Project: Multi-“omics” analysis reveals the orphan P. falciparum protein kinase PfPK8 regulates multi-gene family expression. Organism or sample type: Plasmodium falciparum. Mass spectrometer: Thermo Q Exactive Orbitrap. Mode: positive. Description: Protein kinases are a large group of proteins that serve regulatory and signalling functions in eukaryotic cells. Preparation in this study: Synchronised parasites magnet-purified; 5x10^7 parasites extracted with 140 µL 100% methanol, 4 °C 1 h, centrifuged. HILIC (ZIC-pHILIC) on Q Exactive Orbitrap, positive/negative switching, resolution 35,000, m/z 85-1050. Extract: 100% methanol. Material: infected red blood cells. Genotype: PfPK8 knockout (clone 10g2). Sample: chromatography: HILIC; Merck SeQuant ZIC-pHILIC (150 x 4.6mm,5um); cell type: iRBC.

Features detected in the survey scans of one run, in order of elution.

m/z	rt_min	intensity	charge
268.190	5.93	6.4e5	-
606.555	5.93	4.2e5	-
190.269	5.93	3.1e5	-
763.529	5.93	2.9e5	-
693.524	5.93	2.7e5	-
179.106	5.93	2.6e5	-
86.066	5.94	6.4e5	-
603.534	5.94	5.9e5	-
429.373	5.94	2.5e5	-
89.842	5.94	2.3e5	-
87.846	5.96	5.0e5	-
739.510	5.96	4.1e5	-
1206.318	5.96	3.9e5	-
300.290	5.96	3.8e5	-
587.545	5.96	1.9e5	-
837.547	5.98	2.9e5	-
765.529	5.98	2.8e5	-
688.586	5.98	2.3e5	-
692.520	6.01	6.5e5	-
758.424	6.01	3.8e5	-
815.629	6.01	3.3e5	-
90.409	6.01	2.3e5	-
87.732	6.02	8.1e5	-
701.556	6.02	2.9e5	-
854.574	6.02	2.6e5	-
908.255	6.04	5.2e5	-
663.574	6.04	3.7e5	-
151.096	6.05	5.7e5	-
615.569	6.05	1.8e5	-
87.063	6.05	1.3e5	-
1054.296	6.07	1.0e6	-
87.176	6.07	7.8e5	-
1205.329	6.07	6.5e5	-
1202.334	6.07	6.4e5	1
86.952	6.07	4.7e5	-
217.107	6.07	2.5e5	-
369.239	6.07	1.8e5	-
87.511	6.08	9.3e5	-
227.175	6.08	7.5e5	-
1131.310	6.08	6.9e5	-
